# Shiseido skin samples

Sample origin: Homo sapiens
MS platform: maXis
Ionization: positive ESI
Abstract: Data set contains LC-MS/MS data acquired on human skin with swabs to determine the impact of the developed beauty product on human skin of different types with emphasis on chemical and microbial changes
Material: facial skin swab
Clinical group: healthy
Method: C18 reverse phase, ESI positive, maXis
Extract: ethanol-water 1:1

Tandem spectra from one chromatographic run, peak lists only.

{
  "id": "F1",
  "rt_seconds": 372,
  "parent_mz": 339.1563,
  "mz_values": [339.1595, 142.9377, 187.1096, 312.8748, 321.0267, 337.1069, 231.9408, 263.8583, 124.1204, 209.0512, 310.9446, 296.2995, 314.1708, 334.9276, 295.2036],
  "intensity_values": [1000, 89, 80, 74, 67, 60, 59, 59, 57, 53, 52, 49, 44, 37, 24]
}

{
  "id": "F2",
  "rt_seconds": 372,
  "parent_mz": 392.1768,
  "mz_values": [369.1594, 387.1715, 353.8668, 229.0407, 337.9975, 289.8993, 107.0881, 140.9166, 289.2008, 371.9041, 259.8592, 208.9637, 367.8956, 327.1602, 385.1775, 325.8573, 326.8597, 383.7834, 351.1188, 190.9544, 271.1983, 315.2373, 290.8422, 388.1671, 311.2523, 172.9429, 335.8546, 330.9404, 247.1636, 387.2241, 307.2227, 318.8393, 347.1693, 371.4306, 388.8128, 344.8834],
  "intensity_values": [1000, 802, 187, 168, 156, 150, 145, 144, 138, 136, 135, 133, 132, 130, 129, 126, 126, 124, 117, 115, 114, 111, 108, 105, 103, 102, 102, 100, 94, 94, 91, 91, 87, 85, 85, 84]
}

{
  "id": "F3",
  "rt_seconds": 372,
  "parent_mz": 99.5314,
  "mz_values": [88.0219, 97.0235, 79.0149, 91.0236],
  "intensity_values": [1000, 418, 237, 221]
}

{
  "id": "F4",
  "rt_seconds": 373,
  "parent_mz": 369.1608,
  "mz_values": [369.1622, 190.9527, 322.3075, 172.9431, 154.9334, 351.1588, 271.2019, 367.3677, 333.1371, 283.2718, 359.8851, 323.3148, 282.1537, 231.9835, 247.0836, 339.8772, 231.9314, 175.9368, 351.2856, 350.8648, 323.3468, 136.9241, 357.8637, 248.9370, 363.2079, 175.1424, 251.0843, 192.8801, 130.0544, 322.8606, 208.9708, 214.0374, 269.1856, 174.9459, 367.2718, 264.9216],
  "intensity_values": [1000, 331, 243, 205, 175, 172, 151, 96, 93, 81, 79, 77, 72, 70, 66, 66, 61, 55, 53, 51, 50, 48, 47, 46, 46, 46, 45, 44, 43, 40, 40, 40, 40, 37, 37, 36]
}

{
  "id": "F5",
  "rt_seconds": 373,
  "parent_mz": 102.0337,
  "mz_values": [84.9604, 88.0230, 97.0274, 79.0208],
  "intensity_values": [1000, 359, 166, 90]
}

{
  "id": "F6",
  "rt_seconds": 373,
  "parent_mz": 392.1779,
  "mz_values": [369.1614, 387.1778, 370.1688, 208.9655, 190.9513, 339.3813, 154.9368, 85.1124, 351.1520, 388.1971, 210.9585, 387.0938, 251.1702, 345.8861, 213.2113, 272.8379, 289.1955, 86.1014, 271.0847, 172.9449, 353.0131, 376.0205, 214.8748, 365.1395, 373.2575, 388.4638, 136.9199, 372.1553, 291.9110, 351.1191, 233.0650, 360.0531, 352.2100, 283.0306, 384.7950, 373.1530],
  "intensity_values": [1000, 851, 454, 413, 334, 278, 266, 243, 228, 214, 199, 193, 187, 187, 183, 174, 168, 164, 164, 162, 154, 151, 141, 141, 141, 135, 133, 129, 127, 125, 122, 116, 106, 104, 102, 91]
}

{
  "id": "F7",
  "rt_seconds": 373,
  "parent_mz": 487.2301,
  "mz_values": [487.2332, 407.3419, 89.0589, 228.2037, 239.1526, 477.0317, 378.8740, 121.0998, 310.9126, 123.1165, 390.8739, 485.1984, 419.7300, 293.2854, 251.0756, 484.2767, 269.1534, 289.1612, 484.1942, 191.1078, 452.2824, 91.0793, 311.9137, 471.0209, 407.1758, 291.0125, 467.1528, 371.8387, 430.2247, 142.9374, 276.8466, 277.0815, 405.2701, 382.1561, 193.0642, 194.9034],
  "intensity_values": [1000, 391, 242, 174, 153, 142, 120, 115, 111, 109, 105, 100, 97, 96, 94, 93, 92, 92, 89, 85, 84, 82, 82, 82, 81, 77, 76, 74, 74, 72, 72, 72, 71, 70, 67, 65]
}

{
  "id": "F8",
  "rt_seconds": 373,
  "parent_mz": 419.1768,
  "mz_values": [419.1775, 401.1727, 371.8468, 410.8727, 383.1609, 402.1655, 392.8560, 417.2670, 281.0746, 315.0525, 371.8758, 222.9762, 402.1965, 399.8468, 240.9779, 224.8900, 276.9935, 338.8943, 319.3988, 227.1910, 241.0376, 270.9976, 287.8389, 388.8082, 367.1354, 221.9231, 251.9040, 277.0877, 417.2340, 153.1283, 403.1613, 194.9065, 339.8792, 386.1968, 172.9411, 384.1486],
  "intensity_values": [1000, 172, 156, 138, 120, 117, 116, 115, 114, 109, 107, 104, 102, 100, 90, 86, 86, 84, 81, 80, 80, 75, 75, 74, 74, 73, 71, 71, 70, 69, 69, 64, 64, 62, 61, 59]
}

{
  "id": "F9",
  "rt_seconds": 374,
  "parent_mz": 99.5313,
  "mz_values": [88.0233, 97.0301, 79.0189],
  "intensity_values": [1000, 708, 572]
}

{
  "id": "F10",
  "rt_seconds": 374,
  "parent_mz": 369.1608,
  "mz_values": [369.1647, 208.9630, 190.9517, 283.2672, 367.3657, 172.9605, 323.3119, 322.3134, 136.9212, 323.3330, 356.7104, 289.2064, 189.0423, 342.7493, 360.8642, 219.1934, 281.1100, 269.1718, 359.0484, 323.2566, 295.1085, 154.9329, 367.2636, 353.1486, 321.1164, 174.9763, 192.8787, 275.1489, 350.8766, 367.3067, 367.3315, 351.0164, 192.9516, 315.8424, 349.9601],
  "intensity_values": [1000, 352, 315, 210, 177, 136, 126, 110, 103, 85, 85, 84, 82, 76, 75, 72, 71, 69, 66, 63, 62, 61, 58, 57, 56, 55, 54, 53, 51, 50, 50, 47, 45, 42, 41]
}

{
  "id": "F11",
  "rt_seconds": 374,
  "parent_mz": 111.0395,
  "mz_values": [97.0296, 79.0163, 108.0171],
  "intensity_values": [1000, 733, 733]
}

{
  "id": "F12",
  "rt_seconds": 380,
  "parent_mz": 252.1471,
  "mz_values": [252.1494, 214.9174, 161.0632, 239.1413, 95.0260, 234.9408, 198.9261, 233.0812, 225.0647, 223.9282, 212.1205, 248.9414, 227.1943, 178.9320, 158.9273, 180.1166, 230.1243, 212.9169, 176.8992, 145.0106, 232.9203, 241.9378, 159.9312, 235.0387, 232.9620, 222.9655, 212.9908, 162.0167, 240.2171],
  "intensity_values": [1000, 332, 289, 202, 198, 187, 183, 181, 163, 157, 152, 148, 125, 123, 122, 120, 110, 104, 102, 97, 94, 94, 79, 78, 76, 47, 40, 30, 27]
}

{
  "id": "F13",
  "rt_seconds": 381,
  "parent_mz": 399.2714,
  "mz_values": [399.2715, 265.8843, 232.9335, 204.0694, 390.8530, 381.1619, 297.1707, 310.9066, 347.8924, 309.2767, 301.8957, 217.9409, 109.0638, 312.8733, 350.8699, 167.0411, 396.7001, 381.1204, 199.0975, 326.9199, 219.1753, 297.2877, 201.1216, 397.2607, 261.1004, 342.1943, 363.0432],
  "intensity_values": [1000, 586, 302, 279, 273, 257, 255, 228, 228, 220, 212, 199, 186, 180, 180, 175, 170, 154, 151, 151, 146, 143, 141, 130, 61, 56, 48]
}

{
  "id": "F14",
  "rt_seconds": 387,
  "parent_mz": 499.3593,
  "mz_values": [499.3605, 497.3370, 497.2595, 497.8119, 493.4582, 233.0734, 442.4945, 144.0744, 235.9008, 392.8876, 155.0211, 349.6755, 135.0097, 327.9846, 293.8635, 496.3958, 354.2023, 251.0997, 347.1384, 458.3303, 481.7145, 131.0724, 427.3802, 497.1859, 497.7466, 196.0667, 333.1849, 361.2110, 480.3013, 99.0443, 432.1968, 139.0522, 441.2586, 479.9881, 430.8344, 451.9549],
  "intensity_values": [1000, 145, 51, 35, 30, 30, 23, 22, 22, 22, 21, 21, 20, 19, 19, 19, 19, 18, 18, 18, 17, 17, 17, 16, 16, 16, 16, 16, 16, 15, 15, 15, 15, 15, 15, 14]
}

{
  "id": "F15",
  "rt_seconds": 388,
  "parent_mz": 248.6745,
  "mz_values": [213.9255, 216.1449, 231.1049, 221.9299, 198.1306, 166.9706, 222.1567, 239.7899, 198.0797, 218.2622, 240.1707, 107.0844, 230.1323, 213.0941, 241.1493],
  "intensity_values": [1000, 709, 704, 657, 582, 546, 529, 529, 523, 518, 494, 448, 442, 424, 337]
}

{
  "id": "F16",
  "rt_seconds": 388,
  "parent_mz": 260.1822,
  "mz_values": [249.1763, 258.1798, 198.1275, 248.7532, 252.1646, 238.1472, 240.1741, 167.0938, 194.1252, 171.0758, 239.8357, 248.9358, 211.7712, 241.1857, 234.1407, 249.8028, 158.0848, 240.7648, 250.1945, 251.2114, 191.1227, 239.1348],
  "intensity_values": [1000, 812, 217, 215, 195, 178, 141, 123, 122, 114, 113, 112, 111, 108, 103, 100, 98, 98, 97, 97, 96, 92]
}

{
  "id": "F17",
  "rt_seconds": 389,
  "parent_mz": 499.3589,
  "mz_values": [499.3607, 497.2536, 497.3115, 481.2711, 361.2205, 470.8245, 169.1873, 292.1933, 351.2303, 437.3094, 175.0956, 128.1322, 223.0732, 438.8118, 255.2262, 283.0707, 321.1436, 496.2206, 207.0503, 475.5132, 476.2903, 286.1741, 337.8201, 368.2128, 177.1147, 121.1038, 257.2378, 333.1872, 483.3148, 89.0573, 343.2026, 377.2183, 478.8443, 134.0881, 440.3820],
  "intensity_values": [1000, 241, 79, 76, 74, 69, 66, 65, 61, 61, 59, 58, 58, 54, 52, 50, 50, 50, 49, 48, 48, 48, 48, 47, 46, 46, 46, 44, 44, 44, 44, 44, 44, 43, 43]
}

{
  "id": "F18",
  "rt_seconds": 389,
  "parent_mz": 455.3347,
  "mz_values": [455.3328, 451.1992, 453.7254, 359.8638, 325.2567, 453.2223, 164.1575, 452.2736, 369.2455, 273.1400, 366.1596, 281.1455, 367.1474, 452.2015, 247.0793, 440.2870, 349.2611, 433.1985, 274.1679, 310.2108, 412.1877, 227.0871, 436.3324, 450.1718, 453.2939, 303.0208, 232.1313, 435.1848, 222.9692, 450.9921, 397.1677, 414.7975, 379.1713, 444.7124],
  "intensity_values": [1000, 414, 385, 251, 164, 164, 157, 154, 144, 141, 136, 134, 131, 129, 128, 128, 125, 119, 118, 116, 112, 109, 102, 97, 94, 89, 87, 84, 81, 80, 77, 73, 67, 61]
}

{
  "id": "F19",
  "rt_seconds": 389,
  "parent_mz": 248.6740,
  "mz_values": [240.1674, 208.1400, 239.7526, 109.1060, 241.1743, 246.1018, 129.0326, 125.0857, 239.9374, 221.2021, 244.7271, 221.1176, 212.9345],
  "intensity_values": [1000, 728, 586, 574, 562, 539, 521, 509, 468, 331, 195, 95, 89]
}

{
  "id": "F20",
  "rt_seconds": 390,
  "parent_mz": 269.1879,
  "mz_values": [245.1040, 225.8820, 250.1837, 189.1264, 212.1424, 217.9046, 198.1327, 223.0762, 240.1736, 154.0510, 258.8541, 256.1554, 241.0843, 258.1043, 263.1486, 176.9355, 221.1391, 185.0098, 195.0840, 234.9521, 249.9393, 214.9226, 251.8200, 261.0577, 109.0972, 249.7179],
  "intensity_values": [1000, 818, 727, 624, 594, 588, 576, 563, 540, 527, 515, 509, 491, 491, 461, 442, 412, 400, 394, 376, 364, 321, 218, 212, 103, 103]
}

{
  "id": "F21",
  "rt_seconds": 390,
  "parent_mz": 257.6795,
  "mz_values": [249.1773, 248.7268, 103.9819, 252.0966, 234.9367, 248.8189],
  "intensity_values": [1000, 463, 445, 201, 159, 152]
}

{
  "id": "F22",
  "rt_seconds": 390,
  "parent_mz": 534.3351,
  "mz_values": [227.1997, 221.1348, 234.0697, 532.3921, 531.3911, 373.8358, 251.0824, 379.2487, 271.9334, 292.8982, 509.8095, 425.2498, 228.2054, 278.1115, 510.2911, 531.8369, 151.1131, 523.3582, 331.2173, 383.1801, 508.0179, 331.2541, 523.3009, 330.3893, 517.3321, 238.8586, 173.0753, 257.8641, 510.7755, 226.9001, 290.8962, 155.0967, 223.0711, 233.1362, 367.7466],
  "intensity_values": [1000, 351, 258, 255, 192, 191, 189, 189, 172, 169, 167, 160, 159, 157, 154, 153, 151, 151, 148, 146, 146, 143, 143, 140, 140, 138, 134, 131, 130, 128, 127, 124, 122, 118, 118]
}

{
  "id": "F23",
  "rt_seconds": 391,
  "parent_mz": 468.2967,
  "mz_values": [468.2981, 465.3009, 465.7927, 289.1716, 218.0966, 133.0841, 233.0685, 254.8661, 309.9088, 429.0185, 445.0369, 332.1710, 374.2076, 460.8101, 91.0731, 341.8858, 466.7887, 412.8453, 193.1966, 457.8131, 240.1163, 465.3718, 197.1225, 277.0901, 288.8915, 270.1817, 130.0829, 276.9023, 443.7769, 85.0979, 171.0666, 374.8112, 261.0643, 300.8982, 312.8645],
  "intensity_values": [1000, 205, 102, 88, 67, 63, 63, 63, 62, 60, 59, 59, 58, 58, 57, 56, 55, 53, 53, 53, 52, 51, 47, 45, 45, 44, 43, 43, 42, 41, 41, 41, 41, 41, 39]
}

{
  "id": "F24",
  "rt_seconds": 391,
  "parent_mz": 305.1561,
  "mz_values": [305.1554, 285.2451, 303.1880, 211.2029, 213.8853, 212.2130, 271.0498, 284.9499, 278.0797, 75.0658, 150.0681, 246.8889, 256.0771, 247.2269, 239.1191, 285.1605, 265.2145, 287.1932, 287.2453, 301.1352, 298.0773, 286.2437, 222.1767, 245.0799, 137.1372, 283.1551, 210.9072, 223.2116, 228.0614, 236.2556, 284.8900],
  "intensity_values": [1000, 116, 112, 90, 88, 76, 66, 64, 61, 55, 55, 55, 54, 52, 51, 50, 46, 46, 45, 45, 44, 43, 39, 38, 38, 31, 29, 20, 16, 14, 8]
}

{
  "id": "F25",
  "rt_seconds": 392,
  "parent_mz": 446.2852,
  "mz_values": [446.2869, 443.7874, 421.7640, 444.3037, 85.1208, 298.1767, 424.2225, 126.1407, 428.8344, 227.9086, 253.9055, 436.2881, 333.8657, 421.9599, 246.1603, 253.2189, 280.9359, 189.1566, 105.0628, 263.9153, 89.0598, 351.6925, 352.8725, 375.7941, 422.2528, 361.4482, 285.1685, 387.4696, 406.3547, 444.7774, 327.1914, 437.2290, 318.8405, 430.8739, 423.7222, 314.8406],
  "intensity_values": [1000, 286, 196, 157, 152, 147, 140, 132, 130, 126, 124, 119, 116, 115, 113, 113, 108, 106, 104, 102, 99, 98, 98, 98, 98, 97, 96, 88, 88, 88, 85, 83, 82, 78, 77, 76]
}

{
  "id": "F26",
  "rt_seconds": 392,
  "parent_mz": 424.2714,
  "mz_values": [424.2720, 421.7629, 422.2615, 421.2689, 177.1166, 222.9741, 221.9927, 89.0576, 394.8364, 422.7662, 408.1702, 218.0937, 345.8013, 324.3098, 207.0530, 314.8459, 249.9013, 419.1735, 394.1963, 252.0748, 392.1665, 339.8848, 397.1787, 277.0075, 221.1313, 416.8669, 360.3745, 85.1017, 407.8828],
  "intensity_values": [1000, 216, 184, 132, 111, 91, 70, 69, 69, 68, 67, 64, 57, 53, 53, 53, 51, 50, 47, 47, 45, 44, 41, 40, 37, 37, 35, 33, 33]
}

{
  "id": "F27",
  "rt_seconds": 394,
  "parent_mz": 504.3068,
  "mz_values": [504.3087, 227.1985, 502.3387, 501.3405, 501.2967, 228.2066, 502.2977, 195.1077, 233.9070, 218.1022, 307.6683, 487.2005, 501.7885, 179.1314, 502.7708, 449.9888, 446.1634, 369.8848, 97.0969, 416.1160, 422.2194, 133.0889, 495.0997, 434.7781, 360.8636, 201.1560, 259.0793, 207.0591, 333.1668, 350.1664, 442.4803, 277.0980],
  "intensity_values": [1000, 586, 507, 504, 127, 123, 116, 89, 85, 82, 80, 80, 80, 79, 79, 78, 77, 74, 69, 68, 66, 65, 62, 61, 59, 58, 57, 55, 55, 54, 54, 50]
}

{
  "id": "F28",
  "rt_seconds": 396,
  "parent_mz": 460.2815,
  "mz_values": [460.2811, 227.1995, 458.3223, 457.2646, 322.8476, 228.2012, 417.1741, 183.1715, 203.0884, 168.0741, 449.2788, 457.7683, 411.1133, 258.9589, 301.1910, 183.0785, 159.0638, 379.1618, 453.0118, 195.1231, 251.1384, 133.0837, 252.0848, 381.1588, 457.7973, 117.0892, 256.2316, 233.0651, 371.0108, 177.1222, 247.1130, 396.8474, 415.2339, 445.2909, 416.4267, 147.0986],
  "intensity_values": [1000, 466, 130, 128, 104, 94, 93, 91, 80, 79, 71, 70, 69, 63, 63, 61, 60, 56, 55, 54, 54, 54, 54, 52, 51, 50, 50, 49, 49, 48, 48, 48, 48, 47, 46, 45]
}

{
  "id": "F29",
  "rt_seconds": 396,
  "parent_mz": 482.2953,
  "mz_values": [482.2946, 462.0094, 118.0003, 235.8804, 462.1462, 479.7976, 271.9021, 253.9135, 348.1577, 413.8430, 103.0734, 313.8292, 479.2829, 441.1703, 465.3757, 393.9555, 279.8389, 332.2045, 447.8716, 451.2043, 251.0880, 271.2669, 360.6805, 89.0595, 227.2078, 228.1479, 433.1860, 305.1526, 133.0850, 480.2982, 314.8378, 397.8508, 307.8802, 265.8835],
  "intensity_values": [1000, 323, 310, 304, 297, 286, 278, 270, 265, 262, 260, 260, 257, 239, 236, 234, 228, 228, 220, 220, 218, 213, 210, 202, 199, 199, 199, 197, 194, 194, 192, 192, 186, 184]
}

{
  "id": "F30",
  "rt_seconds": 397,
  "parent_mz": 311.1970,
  "mz_values": [311.1960, 251.0748, 222.9341, 268.2960, 267.9164, 189.0439, 308.9141, 183.0779, 267.1603, 212.9181, 233.8923, 259.0851, 295.1787, 277.0987, 253.0832, 179.1460, 123.1221, 216.0651, 233.0728, 259.1598],
  "intensity_values": [1000, 176, 98, 94, 86, 84, 68, 64, 60, 59, 54, 51, 51, 47, 45, 43, 41, 41, 39, 33]
}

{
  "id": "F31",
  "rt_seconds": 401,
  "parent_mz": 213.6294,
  "mz_values": [211.1271, 202.1234, 176.9822, 149.0101, 207.1369, 166.9329, 193.1152, 97.1020, 133.1024, 189.9950, 136.0506, 211.9534, 103.0749, 206.9839, 136.1239, 145.9534, 175.9313, 181.0617, 208.0458, 209.9494, 137.1353, 167.1769, 167.0304, 168.0342],
  "intensity_values": [1000, 378, 305, 298, 298, 233, 229, 227, 202, 195, 191, 185, 183, 183, 179, 168, 162, 137, 116, 116, 103, 76, 55, 27]
}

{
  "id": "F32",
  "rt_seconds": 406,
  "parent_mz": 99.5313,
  "mz_values": [88.0234, 97.0298, 95.8819, 79.0162, 91.0196],
  "intensity_values": [1000, 864, 514, 409, 132]
}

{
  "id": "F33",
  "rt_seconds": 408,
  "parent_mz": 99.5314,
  "mz_values": [97.0273, 88.0232, 79.0181, 98.0060, 96.0097, 91.9165],
  "intensity_values": [1000, 750, 625, 403, 247, 104]
}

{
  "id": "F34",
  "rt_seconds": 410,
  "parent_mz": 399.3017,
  "mz_values": [311.2903, 189.0305, 354.2221, 99.0970, 295.1047, 109.1009, 383.1022, 299.1855, 389.1449, 340.2552, 163.1102, 318.9148, 382.3133, 397.2824, 286.3488, 318.1951, 353.0175, 369.8724, 311.2485, 317.0905, 304.0698, 261.1012, 283.2628, 272.8760, 255.3217, 304.1787, 382.0443, 339.2576],
  "intensity_values": [1000, 902, 837, 813, 813, 805, 683, 675, 667, 658, 642, 634, 601, 594, 577, 528, 528, 528, 520, 520, 439, 431, 390, 309, 276, 154, 154, 98]
}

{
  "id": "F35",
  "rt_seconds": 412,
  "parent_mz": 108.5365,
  "mz_values": [79.0192, 97.0314, 98.9617, 86.0690, 90.9007],
  "intensity_values": [1000, 515, 377, 134, 97]
}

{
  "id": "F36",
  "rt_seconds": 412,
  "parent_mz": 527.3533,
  "mz_values": [527.3535, 133.0874, 311.3021, 89.0593, 166.0903, 127.0258, 233.0676, 438.9691, 324.2377, 365.8364, 327.1978, 209.0948, 277.0903, 482.7513, 498.4828, 251.0582, 488.8215, 221.1313, 511.4265, 124.0791, 144.0779, 309.1935, 165.0850, 311.9048, 127.0769, 445.8148, 196.0827, 121.1002, 291.7310, 99.0442, 247.9337, 284.1844, 415.7881, 525.3569, 218.0922, 183.0700],
  "intensity_values": [1000, 60, 54, 44, 41, 37, 36, 35, 35, 35, 33, 31, 31, 30, 30, 30, 30, 29, 29, 28, 28, 28, 26, 26, 26, 26, 26, 25, 25, 25, 24, 24, 24, 24, 24, 24]
}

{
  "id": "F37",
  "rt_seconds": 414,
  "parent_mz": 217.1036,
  "mz_values": [217.1046, 192.1199, 149.0108, 151.1558, 121.0636, 201.9178, 123.1137, 209.1023, 204.0606, 167.0283, 130.9999, 174.9688],
  "intensity_values": [1000, 122, 96, 83, 82, 76, 74, 64, 61, 59, 41, 31]
}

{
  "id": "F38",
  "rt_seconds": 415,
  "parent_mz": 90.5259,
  "mz_values": [79.0192, 82.5382],
  "intensity_values": [1000, 591]
}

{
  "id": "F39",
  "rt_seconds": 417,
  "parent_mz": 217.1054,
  "mz_values": [217.1055, 193.0607, 163.9897, 149.0105],
  "intensity_values": [1000, 54, 51, 10]
}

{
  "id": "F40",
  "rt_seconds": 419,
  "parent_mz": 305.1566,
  "mz_values": [305.1579, 303.1811, 285.1717, 286.1398, 198.0854, 289.1626, 286.1758, 268.1705, 271.9221, 286.8942],
  "intensity_values": [1000, 302, 135, 69, 61, 57, 54, 52, 51, 49]
}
